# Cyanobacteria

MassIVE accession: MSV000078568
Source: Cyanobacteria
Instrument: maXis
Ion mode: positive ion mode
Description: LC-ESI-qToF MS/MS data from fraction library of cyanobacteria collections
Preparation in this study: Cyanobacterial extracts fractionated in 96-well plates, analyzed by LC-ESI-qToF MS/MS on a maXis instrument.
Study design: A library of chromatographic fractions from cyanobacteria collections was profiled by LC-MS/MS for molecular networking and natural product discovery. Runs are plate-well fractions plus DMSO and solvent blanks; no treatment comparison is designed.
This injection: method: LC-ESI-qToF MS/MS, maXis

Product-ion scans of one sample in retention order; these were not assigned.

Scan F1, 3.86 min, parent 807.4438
220.103 ... 5
235.130 ... 10
236.140 ... 5
247.091 ... 5
254.160 ... 5
339.226 ... 6
369.165 ... 6
372.150 ... 5
374.257 ... 5
390.277 ... 7
391.191 ... 8
393.227 ... 23
394.225 ... 8
395.234 ... 14
396.292 ... 5
435.269 ... 18
437.192 ... 100
438.196 ... 43
439.202 ... 6
453.176 ... 8
456.175 ... 5
727.285 ... 5

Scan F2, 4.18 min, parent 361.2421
121.065 ... 36
136.975 ... 33
148.988 ... 32
159.079 ... 48
169.053 ... 32
177.168 ... 31
196.110 ... 35
201.165 ... 61
241.968 ... 37
246.152 ... 48
247.168 ... 46
252.144 ... 46
263.947 ... 31
272.164 ... 37
283.173 ... 49
286.307 ... 37
297.285 ... 36
321.110 ... 32
329.211 ... 48
343.225 ... 60
344.233 ... 61
359.219 ... 100

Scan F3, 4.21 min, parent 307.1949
90.023 ... 12
107.047 ... 43
110.937 ... 13
121.106 ... 11
135.078 ... 38
149.129 ... 15
167.103 ... 11
175.075 ... 19
178.096 ... 51
191.139 ... 12
205.121 ... 19
206.129 ... 84
207.100 ... 100
208.102 ... 12
219.138 ... 19
221.081 ... 12
231.171 ... 13
247.131 ... 73
249.182 ... 16
291.195 ... 21
291.895 ... 12
305.161 ... 54

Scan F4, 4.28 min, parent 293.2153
107.086 ... 36
110.106 ... 33
135.083 ... 38
142.123 ... 52
160.132 ... 87
161.094 ... 40
161.134 ... 58
163.009 ... 33
163.107 ... 48
163.128 ... 33
179.065 ... 50
193.086 ... 100
207.101 ... 65
213.169 ... 36
215.150 ... 55
235.178 ... 37
247.135 ... 53
257.191 ... 35
273.185 ... 61
277.221 ... 34
291.155 ... 55
291.195 ... 78

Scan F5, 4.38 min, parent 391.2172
151.036 ... 81
191.067 ... 44
192.074 ... 38
205.049 ... 36
249.144 ... 67
275.162 ... 36
279.160 ... 43
285.145 ... 38
287.157 ... 36
289.179 ... 88
291.126 ... 93
315.194 ... 38
316.159 ... 37
323.181 ... 57
345.170 ... 82
347.181 ... 47
357.206 ... 100
359.220 ... 46
375.216 ... 43
376.219 ... 37
389.192 ... 47
389.250 ... 47

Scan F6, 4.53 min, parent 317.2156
121.104 ... 14
135.006 ... 15
162.139 ... 14
162.975 ... 30
174.050 ... 14
183.046 ... 17
193.101 ... 14
199.137 ... 14
201.052 ... 17
215.015 ... 14
240.984 ... 41
246.194 ... 15
257.050 ... 14
273.184 ... 23
279.233 ... 29
282.112 ... 16
289.181 ... 15
299.199 ... 48
300.199 ... 16
301.210 ... 21
315.190 ... 33
315.226 ... 100

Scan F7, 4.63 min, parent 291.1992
109.067 ... 36
125.066 ... 43
133.071 ... 43
133.963 ... 33
135.115 ... 34
140.114 ... 43
161.906 ... 34
163.148 ... 35
199.183 ... 34
205.002 ... 36
207.125 ... 34
252.198 ... 34
255.175 ... 34
258.188 ... 36
264.070 ... 38
271.112 ... 34
273.085 ... 38
275.204 ... 59
276.203 ... 55
277.215 ... 56
289.175 ... 100
289.213 ... 36

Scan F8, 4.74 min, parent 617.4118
145.021 ... 11
187.075 ... 11
215.111 ... 10
216.117 ... 14
229.092 ... 10
245.071 ... 10
245.118 ... 16
257.108 ... 24
258.152 ... 9
259.122 ... 9
306.263 ... 10
312.153 ... 10
313.170 ... 11
315.163 ... 9
329.177 ... 9
331.140 ... 9
331.186 ... 100
332.187 ... 11
333.207 ... 9
363.148 ... 11
477.193 ... 9
541.324 ... 11

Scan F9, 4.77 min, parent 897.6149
199.068 ... 7
209.080 ... 8
211.066 ... 58
229.073 ... 27
239.096 ... 24
240.095 ... 8
241.078 ... 7
253.110 ... 11
257.105 ... 19
307.158 ... 100
308.162 ... 13
323.153 ... 9
325.169 ... 53
326.174 ... 17
341.147 ... 8
343.179 ... 15
383.176 ... 14
479.273 ... 9
480.267 ... 7
611.382 ... 72
612.384 ... 20
613.375 ... 8

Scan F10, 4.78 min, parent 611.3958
181.051 ... 30
199.069 ... 17
210.059 ... 24
211.065 ... 96
212.068 ... 28
225.080 ... 15
229.074 ... 42
239.093 ... 64
247.086 ... 15
257.105 ... 28
271.121 ... 22
305.136 ... 20
307.158 ... 100
308.162 ... 39
323.152 ... 24
325.168 ... 86
326.171 ... 23
341.155 ... 14
343.178 ... 26
411.195 ... 14
479.268 ... 34
575.363 ... 15

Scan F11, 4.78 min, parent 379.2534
149.104 ... 8
196.155 ... 10
202.131 ... 7
203.108 ... 7
209.149 ... 7
223.065 ... 8
223.130 ... 13
237.144 ... 7
250.144 ... 8
263.158 ... 7
269.051 ... 7
291.193 ... 7
292.202 ... 100
293.210 ... 16
303.154 ... 7
305.170 ... 7
324.180 ... 7
331.189 ... 11
333.207 ... 10
361.231 ... 9
363.315 ... 11
377.232 ... 23

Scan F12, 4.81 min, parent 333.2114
147.096 ... 9
147.154 ... 10
152.113 ... 9
165.175 ... 10
206.130 ... 14
207.145 ... 16
209.127 ... 12
211.107 ... 18
217.130 ... 15
246.214 ... 100
247.182 ... 13
248.218 ... 12
257.168 ... 18
275.232 ... 9
278.202 ... 12
287.224 ... 21
288.230 ... 13
291.226 ... 10
292.246 ... 9
315.258 ... 15
325.243 ... 13
331.259 ... 24

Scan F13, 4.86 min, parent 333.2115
133.123 ... 7
188.160 ... 6
195.189 ... 6
205.212 ... 6
206.221 ... 12
207.192 ... 75
208.195 ... 11
211.156 ... 4
217.178 ... 9
229.181 ... 7
235.234 ... 5
245.257 ... 5
246.270 ... 100
247.242 ... 4
247.272 ... 15
278.274 ... 4
287.292 ... 42
288.294 ... 9
313.319 ... 4
315.334 ... 12
316.339 ... 5
331.334 ... 7

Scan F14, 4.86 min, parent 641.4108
211.159 ... 11
229.184 ... 24
243.255 ... 8
246.272 ... 19
268.261 ... 15
287.288 ... 9
297.272 ... 9
309.282 ... 13
313.317 ... 19
325.310 ... 9
331.332 ... 42
332.336 ... 14
333.353 ... 100
337.317 ... 11
338.334 ... 12
343.383 ... 8
355.345 ... 52
356.348 ... 19
357.358 ... 12
359.382 ... 37
383.348 ... 10
639.680 ... 8

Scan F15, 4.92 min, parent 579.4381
131.149 ... 3
147.183 ... 4
161.205 ... 5
171.178 ... 4
207.200 ... 3
209.217 ... 3
251.313 ... 4
275.321 ... 7
276.328 ... 5
279.214 ... 5
291.252 ... 4
291.323 ... 100
292.327 ... 23
293.330 ... 6
309.343 ... 10
313.315 ... 4

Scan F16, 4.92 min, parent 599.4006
133.161 ... 4
150.168 ... 4
161.175 ... 4
193.112 ... 3
207.193 ... 27
208.195 ... 13
263.770 ... 3
275.326 ... 4
291.325 ... 17
292.326 ... 5
293.337 ... 5
309.342 ... 71
310.345 ... 100
311.348 ... 12
312.348 ... 4
313.316 ... 12
314.324 ... 5
315.335 ... 5
316.336 ... 4
332.342 ... 5
333.352 ... 5
596.732 ... 4

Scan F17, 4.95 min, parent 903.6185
211.161 ... 17
215.157 ... 17
217.176 ... 27
223.161 ... 18
229.186 ... 38
230.189 ... 16
291.256 ... 14
307.297 ... 31
308.291 ... 14
309.301 ... 14
313.317 ... 23
314.320 ... 14
325.314 ... 42
331.333 ... 100
332.342 ... 23
479.487 ... 17
593.644 ... 21
599.635 ... 15
612.664 ... 17
613.658 ... 18
617.675 ... 49
618.677 ... 27

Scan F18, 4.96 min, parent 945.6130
211.158 ... 38
223.168 ... 12
229.178 ... 18
251.207 ... 38
269.229 ... 12
291.254 ... 38
307.295 ... 21
331.306 ... 100
332.312 ... 25
349.325 ... 67
350.332 ... 23
355.342 ... 14
371.332 ... 12
383.348 ... 13
423.395 ... 15
503.491 ... 14
504.481 ... 13
543.542 ... 12
617.650 ... 13
623.634 ... 17
635.662 ... 21
636.673 ... 16

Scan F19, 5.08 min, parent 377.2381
121.065 ... 41
185.134 ... 29
194.124 ... 36
210.077 ... 24
216.828 ... 26
223.126 ... 31
235.130 ... 31
248.181 ... 26
251.094 ... 28
270.293 ... 24
281.178 ... 36
292.204 ... 51
293.216 ... 26
327.219 ... 25
331.188 ... 100
332.191 ... 43
333.202 ... 55
352.206 ... 26
360.242 ... 31
361.230 ... 50
375.210 ... 32
375.257 ... 28

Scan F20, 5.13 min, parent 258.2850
81.004 ... 73
93.069 ... 71
100.077 ... 73
137.091 ... 68
145.109 ... 68
147.118 ... 84
152.059 ... 93
159.041 ... 85
159.113 ... 71
165.089 ... 70
178.088 ... 89
179.967 ... 89
180.981 ... 71
197.157 ... 84
203.177 ... 82
212.211 ... 68
215.103 ... 73
220.032 ... 67
225.922 ... 68
228.117 ... 68
240.269 ... 71
256.264 ... 100

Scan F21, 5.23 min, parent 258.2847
95.087 ... 64
97.103 ... 73
104.043 ... 100
129.086 ... 56
140.946 ... 56
145.030 ... 59
145.100 ... 72
152.986 ... 63
159.092 ... 72
164.073 ... 60
165.020 ... 60
176.115 ... 69
179.962 ... 65
183.032 ... 71
193.048 ... 68
196.079 ... 59
199.059 ... 58
239.184 ... 67
240.194 ... 59
240.270 ... 85
242.200 ... 69
256.301 ... 59

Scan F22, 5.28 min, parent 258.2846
61.028 ... 41
94.069 ... 36
110.105 ... 38
114.025 ... 48
119.050 ... 38
157.107 ... 36
160.990 ... 36
171.067 ... 42
175.084 ... 37
180.136 ... 36
182.129 ... 36
197.020 ... 45
198.136 ... 43
208.162 ... 36
240.268 ... 58
241.076 ... 41
241.130 ... 41
241.268 ... 40
243.213 ... 70
256.074 ... 37
256.262 ... 89
256.298 ... 100

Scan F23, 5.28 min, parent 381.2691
147.904 ... 23
158.928 ... 21
165.020 ... 19
185.101 ... 19
193.089 ... 23
215.199 ... 20
221.116 ... 21
223.132 ... 21
237.148 ... 100
263.200 ... 21
266.023 ... 20
280.108 ... 21
293.215 ... 31
301.212 ... 27
303.142 ... 19
323.225 ... 25
333.242 ... 41
335.218 ... 21
345.241 ... 21
349.239 ... 34
363.250 ... 30
379.196 ... 20

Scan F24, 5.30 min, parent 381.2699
179.107 ... 12
208.144 ... 52
209.149 ... 15
223.131 ... 28
237.147 ... 100
238.151 ... 21
251.159 ... 12
275.198 ... 19
293.177 ... 20
293.208 ... 26
294.214 ... 24
302.211 ... 16
303.224 ... 12
315.232 ... 16
333.240 ... 58
334.247 ... 13
341.125 ... 12
349.235 ... 42
350.232 ... 12
363.248 ... 27
379.191 ... 13
379.245 ... 25

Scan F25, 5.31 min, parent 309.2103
109.027 ... 6
109.101 ... 6
123.130 ... 7
137.093 ... 7
179.068 ... 100
180.069 ... 7
181.067 ... 7
197.081 ... 7
207.100 ... 8
208.108 ... 6
221.122 ... 7
225.119 ... 9
235.168 ... 7
243.046 ... 7
250.216 ... 6
252.014 ... 7
274.193 ... 8
275.200 ... 6
291.195 ... 13
292.195 ... 7
293.201 ... 6
307.228 ... 11

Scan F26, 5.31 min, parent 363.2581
132.087 ... 33
149.133 ... 34
163.146 ... 31
165.021 ... 32
165.091 ... 31
181.107 ... 31
192.092 ... 32
195.104 ... 52
215.111 ... 31
219.144 ... 27
221.045 ... 28
261.190 ... 32
275.128 ... 30
307.159 ... 31
316.149 ... 28
319.104 ... 40
327.229 ... 29
331.189 ... 34
347.145 ... 29
360.244 ... 29
361.189 ... 60
361.238 ... 100

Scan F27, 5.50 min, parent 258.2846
94.975 ... 60
116.967 ... 71
119.088 ... 60
126.984 ... 64
171.124 ... 66
175.118 ... 69
182.126 ... 62
189.867 ... 56
196.082 ... 53
201.162 ... 61
205.158 ... 55
214.922 ... 53
215.021 ... 71
217.996 ... 74
223.100 ... 56
227.804 ... 55
230.256 ... 62
240.269 ... 90
248.136 ... 72
253.824 ... 69
256.103 ... 60
256.263 ... 100

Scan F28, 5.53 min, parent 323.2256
109.103 ... 13
121.103 ... 18
133.103 ... 13
135.078 ... 20
147.117 ... 12
165.129 ... 11
173.133 ... 13
177.126 ... 15
191.145 ... 15
194.123 ... 11
207.097 ... 13
235.129 ... 34
243.214 ... 17
261.221 ... 28
262.221 ... 11
275.202 ... 16
277.102 ... 10
278.221 ... 14
279.233 ... 100
280.240 ... 26
285.125 ... 11
307.260 ... 26

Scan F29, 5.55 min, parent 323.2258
119.087 ... 18
125.096 ... 18
128.146 ... 17
135.078 ... 77
145.104 ... 21
163.108 ... 45
165.053 ... 17
202.870 ... 18
235.132 ... 100
249.145 ... 29
250.113 ... 17
257.109 ... 21
261.224 ... 29
262.222 ... 32
275.202 ... 21
279.233 ... 62
284.124 ... 18
285.284 ... 34
291.038 ... 18
305.204 ... 23
307.263 ... 26
321.236 ... 20

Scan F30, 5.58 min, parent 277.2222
105.073 ... 27
107.086 ... 34
109.101 ... 64
121.102 ... 40
123.116 ... 68
131.088 ... 42
137.133 ... 100
161.129 ... 29
162.080 ... 33
163.154 ... 26
177.128 ... 39
179.965 ... 34
181.121 ... 43
185.136 ... 28
197.982 ... 31
207.110 ... 26
223.165 ... 35
237.192 ... 37
256.122 ... 29
259.203 ... 33
261.221 ... 62
275.202 ... 58
